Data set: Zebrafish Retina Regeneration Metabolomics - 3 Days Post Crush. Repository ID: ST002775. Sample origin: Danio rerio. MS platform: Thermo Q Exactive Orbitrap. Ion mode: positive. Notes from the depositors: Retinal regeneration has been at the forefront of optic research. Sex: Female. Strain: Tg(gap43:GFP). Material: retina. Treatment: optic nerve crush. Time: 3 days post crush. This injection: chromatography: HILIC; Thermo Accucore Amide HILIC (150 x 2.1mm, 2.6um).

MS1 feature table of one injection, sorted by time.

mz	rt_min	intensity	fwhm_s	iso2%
144.102	5.58	1.8e6	5	-
166.951	5.58	1.7e6	7	-
274.873	5.58	7.1e5	7	-
188.139	5.58	4.3e5	5	-
214.130	5.58	2.3e5	6	-
211.155	5.58	2.0e5	5	-
202.144	5.58	1.7e5	6	-
246.133	5.58	1.6e5	6	-
276.871	5.58	1.6e5	6	-
276.180	5.59	6.9e5	5	-
244.947	5.59	3.1e5	5	-
318.899	5.59	2.9e5	4	-
206.113	5.59	2.2e5	5	-
190.912	5.59	2.1e5	7	-
152.071	5.59	1.7e5	5	-
132.905	5.59	1.7e5	6	-
172.097	5.61	3.5e5	6	-
86.061	5.61	3.4e5	6	-
112.896	5.61	3.2e5	6	-
103.087	5.61	3.0e5	6	-
231.145	5.61	2.1e5	6	-
228.973	5.61	2.0e5	5	-
302.925	5.61	2.0e5	5	-
258.899	5.61	1.7e5	5	-
237.988	5.61	1.5e5	4	-
132.102	5.63	1.7e6	3	-
162.076	5.63	6.9e5	6	-
183.124	5.63	5.5e5	4	-
217.118	5.63	3.8e5	5	-
106.087	5.63	3.2e5	6	-
295.122	5.63	3.2e5	4	-
130.086	5.63	3.1e5	6	-
198.124	5.63	2.3e5	4	-
157.097	5.63	1.6e5	6	-
150.977	5.65	8.7e5	5	-
260.053	5.65	7.3e5	7	-
249.037	5.65	3.1e5	4	-
125.986	5.65	2.4e5	5	-
182.058	5.65	2.1e5	4	-
156.077	5.65	1.7e5	4	-
278.124	5.66	1.5e6	4	-
233.063	5.66	7.4e5	14	-
287.136	5.66	3.2e5	4	-
285.101	5.66	3.1e5	4	-
242.925	5.66	1.4e5	5	-
79.022	5.68	2.5e6	23	-
307.083	5.68	1.9e6	4	-
244.079	5.68	1.3e6	4	-
166.084	5.68	1.2e6	4	-
154.084	5.68	5.5e5	5	-
124.097	5.68	2.5e5	32	-
311.138	5.68	2.4e5	4	-
300.106	5.70	1.5e6	5	-
349.986	5.70	5.4e5	10	-
244.111	5.70	5.2e5	5	-
141.139	5.70	1.9e5	32	-
417.974	5.70	1.7e5	6	-
176.139	5.72	4.2e5	6	-
87.726	5.72	2.3e5	10	-
146.092	5.73	2.7e6	9	-
325.134	5.73	1.4e6	5	-
72.081	5.73	1.3e6	13	-
196.206	5.73	9.1e5	108	-
404.143	5.73	8.7e5	5	-
182.190	5.73	6.4e5	68	-
158.040	5.73	3.9e5	7	-
118.810	5.73	2.9e5	6	-
570.035	5.73	2.9e5	4	-
355.052	5.75	2.8e6	6	-
263.171	5.75	1.4e6	6	-
270.977	5.75	9.6e5	10	-
423.039	5.75	8.5e5	6	-
434.061	5.75	7.9e5	6	-
344.030	5.75	7.2e5	6	-
276.043	5.75	5.8e5	6	-
792.893	5.75	4.6e5	9	-
502.048	5.75	4.5e5	5	-
151.109	5.75	3.6e5	6	-
491.026	5.75	3.3e5	5	-
96.079	5.75	2.5e5	6	-
87.727	5.75	2.4e5	12	-
149.002	5.75	2.3e5	13	-
566.888	5.75	2.2e5	8	-
87.723	5.75	2.1e5	5	-
167.154	5.75	2.1e5	23	-
73.089	5.75	2.1e5	8	-
81.055	5.75	1.8e5	7	-
135.003	5.77	1.7e6	13	-
208.055	5.77	1.6e6	7	-
298.025	5.77	9.6e5	7	-
803.915	5.77	6.9e5	9	-
645.897	5.77	6.3e5	14	-
169.981	5.77	5.4e5	6	-
633.947	5.77	4.6e5	13	-
713.884	5.77	4.2e5	7	-
860.880	5.77	4.1e5	8	-
696.423	5.77	3.5e5	7	-
600.955	5.77	3.3e5	9	-
87.725	5.77	3.0e5	9	-
789.533	5.77	2.8e5	7	-
701.934	5.77	2.4e5	12	-
91.866	5.77	2.3e5	7	-
87.724	5.77	2.3e5	5	-
736.929	5.77	2.3e5	9	-
702.862	5.77	1.5e5	6	-
520.944	5.79	3.4e6	9	10
108.012	5.79	1.8e6	7	-
430.913	5.79	1.3e6	6	-
105.074	5.79	1.1e6	4	-
656.919	5.79	1.0e6	8	-
577.910	5.79	8.9e5	8	-
179.005	5.79	6.6e5	7	-
724.906	5.79	6.4e5	10	-
882.924	5.79	6.4e5	9	-
309.046	5.79	5.6e5	7	-
85.029	5.79	4.4e5	5	-
279.128	5.79	2.0e5	10	-
939.889	5.79	1.7e5	4	-
162.050	5.80	3.4e6	8	-
441.935	5.80	3.0e6	7	-
262.165	5.80	2.8e6	15	-
588.932	5.80	2.7e6	12	9
509.922	5.80	2.3e6	8	-
667.941	5.80	2.2e6	10	17
362.926	5.80	1.5e6	7	-
146.117	5.80	1.3e6	13	-
170.985	5.80	1.1e6	7	-
157.083	5.80	9.7e5	15	-
231.054	5.80	8.1e5	9	-
204.142	5.80	7.7e5	5	-
294.939	5.80	6.9e5	7	-
296.009	5.80	6.1e5	9	-
242.001	5.80	5.3e5	7	-
377.034	5.80	5.2e5	10	-
871.902	5.80	4.7e5	5	-
170.983	5.80	4.5e5	9	-
601.949	5.80	4.5e5	13	-
560.449	5.80	3.4e5	7	-
680.958	5.80	3.4e5	10	-
309.988	5.80	3.3e5	7	-
662.429	5.80	3.3e5	9	-
148.000	5.80	3.3e5	5	-
594.442	5.80	3.2e5	13	-
769.921	5.80	3.1e5	12	-
388.997	5.80	2.5e5	5	-
628.436	5.80	2.5e5	8	-
599.953	5.82	3.2e6	9	-
216.022	5.82	1.9e6	7	-
431.005	5.82	1.2e6	7	-
735.928	5.82	1.2e6	12	-
145.049	5.82	1.1e6	4	-
198.037	5.82	9.4e5	6	-
160.129	5.82	8.7e5	6	-
220.019	5.82	8.4e5	7	-
645.989	5.82	6.3e5	6	-
129.052	5.82	5.2e5	28	-
296.034	5.82	3.9e5	6	-
171.099	5.82	3.3e5	13	-
419.984	5.82	2.9e5	7	-
622.971	5.82	2.3e5	4	-
992.433	5.82	2.2e5	8	-
456.043	5.82	1.8e5	12	-
204.142	5.84	9.8e5	3	-
814.937	5.84	8.8e5	10	-
307.031	5.84	7.4e5	8	-
498.993	5.84	5.4e5	8	-
225.121	5.84	5.4e5	7	-
375.018	5.84	5.1e5	9	-
628.482	5.84	4.4e5	6	-
712.956	5.84	4.3e5	6	-
673.451	5.84	4.1e5	12	-
741.438	5.84	3.3e5	8	-
174.014	5.84	3.3e5	8	-
87.729	5.84	3.2e5	6	-
156.032	5.84	3.1e5	9	-
522.014	5.84	2.6e5	4	-
713.976	5.84	2.3e5	6	-
87.731	5.84	2.0e5	6	-
274.092	5.84	1.7e5	9	-
108.012	5.86	3.0e6	5	-
610.975	5.86	2.8e6	8	17
251.036	5.86	2.6e6	5	-
678.962	5.86	2.6e6	8	-
295.000	5.86	2.4e6	10	-
442.027	5.86	2.3e6	5	-
746.950	5.86	1.9e6	8	19
420.015	5.86	1.1e6	5	-
825.958	5.86	1.0e6	5	-
441.997	5.86	8.9e5	7	-
657.011	5.86	8.8e5	5	-
589.023	5.86	8.4e5	4	-
70.066	5.86	8.4e5	9	-
724.998	5.86	7.5e5	5	-
69.034	5.86	7.2e5	7	-
757.971	5.86	6.4e5	8	-
143.048	5.86	6.0e5	9	-
127.019	5.86	6.0e5	9	-
398.033	5.86	5.8e5	7	-
420.076	5.86	5.6e5	6	-
149.003	5.86	5.5e5	6	-
273.018	5.86	5.3e5	4	-
218.138	5.86	5.0e5	5	-
707.445	5.86	4.3e5	9	-
138.052	5.86	4.2e5	6	-
780.943	5.86	4.1e5	3	-
454.027	5.86	4.1e5	5	-
639.458	5.86	4.0e5	12	-
212.103	5.86	3.2e5	6	-
189.123	5.86	3.1e5	8	-
775.432	5.86	2.7e5	12	-
961.933	5.86	2.7e5	4	-
827.954	5.86	2.5e5	6	-
792.985	5.86	2.2e5	4	-
789.565	5.86	2.2e5	4	-
87.728	5.86	1.8e5	12	-
297.240	5.86	1.8e5	9	-
145.049	5.87	1.8e6	5	-
182.115	5.87	1.6e6	6	-
294.092	5.87	1.5e6	7	-
510.015	5.87	1.3e6	6	-
127.021	5.87	1.2e6	9	-
126.053	5.87	1.1e6	6	-
373.101	5.87	7.5e5	6	-
100.112	5.87	6.3e5	10	-
273.079	5.87	6.3e5	6	-
102.092	5.87	6.1e5	8	-
804.007	5.87	4.0e5	5	-
180.102	5.87	3.2e5	8	-
106.999	5.87	2.8e5	6	-
588.993	5.87	2.5e5	5	-
178.014	5.87	2.4e5	5	-
101.060	5.87	2.3e5	8	-
759.966	5.87	2.3e5	5	-
103.076	5.87	2.2e5	20	-
206.139	5.87	2.1e5	8	-
172.152	5.87	1.7e5	22	-
209.073	5.89	2.8e6	10	-
85.029	5.89	2.5e6	7	-
239.089	5.89	9.4e5	16	-
203.052	5.89	8.8e5	10	-
148.097	5.89	7.4e5	6	-
341.067	5.89	6.9e5	7	-
566.980	5.89	4.0e5	7	-
351.996	5.89	2.7e5	8	-
353.067	5.89	2.4e5	4	-
128.071	5.89	1.8e5	3	-
163.039	5.89	1.8e5	20	-
152.118	5.91	2.1e6	12	-
184.094	5.91	1.1e6	5	-
130.086	5.91	7.7e5	9	-
160.037	5.91	3.4e5	6	-
487.971	5.91	2.7e5	7	-
270.315	5.91	2.4e5	20	-
245.161	5.93	3.4e6	5	-
144.063	5.93	2.8e6	4	-
229.155	5.93	2.2e6	10	-
138.055	5.93	1.6e6	6	-
157.097	5.93	9.7e5	7	-
217.068	5.93	5.0e5	4	-
244.140	5.93	3.7e5	5	-
247.086	5.93	2.6e5	8	-
198.110	5.93	2.4e5	4	-
117.139	5.93	2.1e5	19	-
149.977	5.93	1.7e5	17	-
214.089	5.93	1.7e5	16	-
79.022	5.94	2.0e6	21	-
176.128	5.94	1.2e6	8	-
216.084	5.94	3.1e5	6	-
154.097	5.96	9.0e5	8	-
247.140	5.96	2.3e5	4	-
238.074	5.96	1.7e5	4	-
267.088	5.96	1.6e5	7	-
230.096	5.98	1.3e6	5	-
367.150	5.98	1.2e6	5	-
411.114	5.98	3.5e5	5	-
171.074	5.98	2.1e5	7	-
252.078	6.00	1.4e6	5	-
227.114	6.00	1.2e6	5	-
389.132	6.00	8.2e5	5	-
268.051	6.00	7.1e5	5	-
196.097	6.00	6.0e5	4	-
317.022	6.00	1.8e5	12	-
172.133	6.00	1.6e5	15	-
265.112	6.01	1.1e6	17	4
261.144	6.01	8.4e5	7	-
249.034	6.01	5.9e5	14	-
175.108	6.01	4.3e5	5	-
146.980	6.01	3.1e5	18	-
283.126	6.01	2.8e5	7	-
89.108	6.01	1.9e5	16	-
197.090	6.01	1.8e5	4	-
295.129	6.01	1.5e5	5	-
122.071	6.03	4.4e5	20	-
144.048	6.03	1.6e5	17	-
242.158	6.03	1.5e5	14	-
272.061	6.05	1.0e6	5	-
136.112	6.05	4.6e5	20	-
303.155	6.05	3.8e5	4	-
138.099	6.05	3.2e5	5	-
254.069	6.05	2.5e5	4	-
229.095	6.05	2.1e5	4	-
340.049	6.05	1.7e5	4	-
279.047	6.05	1.6e5	5	-
138.106	6.05	1.4e5	7	-
139.106	6.06	3.3e6	14	-
154.059	6.06	2.7e6	3	-
335.094	6.06	2.1e6	5	-
263.074	6.06	2.0e6	5	-
109.076	6.06	1.3e6	8	-
351.068	6.06	4.5e5	5	-
266.054	6.06	3.2e5	6	-
110.072	6.06	2.1e5	7	-
147.102	6.06	1.8e5	23	-
174.112	6.06	1.4e5	6	-
167.079	6.08	1.8e6	6	-
187.051	6.08	2.5e5	5	-
166.086	6.08	2.1e5	10	-
106.087	6.08	1.7e5	14	-
90.055	6.10	7.3e5	4	-
269.116	6.10	6.1e5	5	-
259.129	6.10	5.1e5	5	-
226.118	6.10	4.8e5	5	-
139.099	6.10	4.3e5	12	-
304.143	6.10	4.1e5	6	-
247.129	6.10	3.9e5	8	-
142.948	6.10	1.8e5	13	-
406.132	6.10	1.8e5	4	-
267.164	6.10	1.7e5	5	-
269.111	6.10	1.6e5	6	-
166.107	6.10	1.6e5	6	-
271.151	6.12	2.4e6	5	-
241.116	6.12	1.8e6	5	-
110.027	6.12	1.6e6	5	-
153.991	6.12	9.9e5	4	-
219.134	6.12	9.8e5	6	-
145.097	6.12	7.1e5	6	-
201.016	6.12	5.2e5	6	-
203.139	6.12	4.7e5	6	-
282.142	6.12	4.1e5	4	-
227.052	6.12	3.7e5	4	-
297.148	6.12	3.1e5	4	-
260.160	6.12	2.9e5	5	-
293.084	6.12	2.7e5	4	-
194.102	6.12	2.4e5	5	-
257.090	6.12	2.4e5	4	-
220.118	6.12	2.3e5	5	-
200.089	6.12	2.1e5	4	-
204.111	6.12	1.9e5	6	-
176.092	6.12	1.5e5	4	-
298.097	6.12	1.5e5	5	-
143.081	6.13	2.7e6	5	-
134.019	6.13	2.3e6	4	-
397.165	6.13	1.2e6	9	-
215.114	6.13	9.1e5	4	-
98.024	6.13	6.3e5	3	-
222.998	6.13	5.4e5	5	-
156.077	6.13	5.3e5	7	-
178.107	6.13	4.9e5	4	-
182.129	6.13	4.0e5	4	-
244.980	6.13	3.8e5	5	-
176.103	6.13	3.8e5	10	-
205.118	6.13	2.7e5	5	-
268.127	6.13	2.7e5	4	-
213.123	6.13	2.3e5	4	-
246.145	6.13	2.2e5	4	-
165.069	6.13	1.8e5	6	-
74.061	6.13	1.8e5	19	-
342.156	6.13	1.6e5	7	-
175.108	6.13	1.5e5	3	-
181.139	6.13	1.4e5	6	-
212.103	6.15	2.1e6	3	-
237.134	6.15	1.2e6	7	-
138.122	6.15	9.7e5	50	-
146.081	6.15	9.3e5	6	-
130.159	6.15	7.4e5	90	-
189.123	6.15	7.1e5	13	-
292.175	6.15	3.8e5	6	-
247.165	6.15	3.5e5	5	-
116.017	6.15	3.2e5	24	-
284.171	6.15	3.0e5	4	-
127.106	6.15	2.6e5	5	-
304.248	6.15	1.5e5	18	-
146.115	6.17	2.4e6	7	-
286.125	6.17	6.2e5	7	-
150.128	6.17	5.3e5	198	-
164.143	6.17	3.5e5	156	-
809.405	6.19	1.5e6	5	-
87.727	6.19	2.8e5	6	-
91.053	6.19	2.4e5	7	-
789.573	6.19	2.4e5	10	-
87.079	6.20	2.3e6	6	-
115.050	6.20	1.8e6	6	-
87.056	6.20	9.2e5	6	-
656.354	6.20	6.4e5	4	-
87.728	6.20	5.2e5	5	-
300.120	6.20	4.0e5	5	-
87.730	6.20	3.3e5	5	-
127.112	6.20	2.7e5	8	-
129.092	6.20	2.5e5	9	-
342.131	6.20	2.5e5	12	-
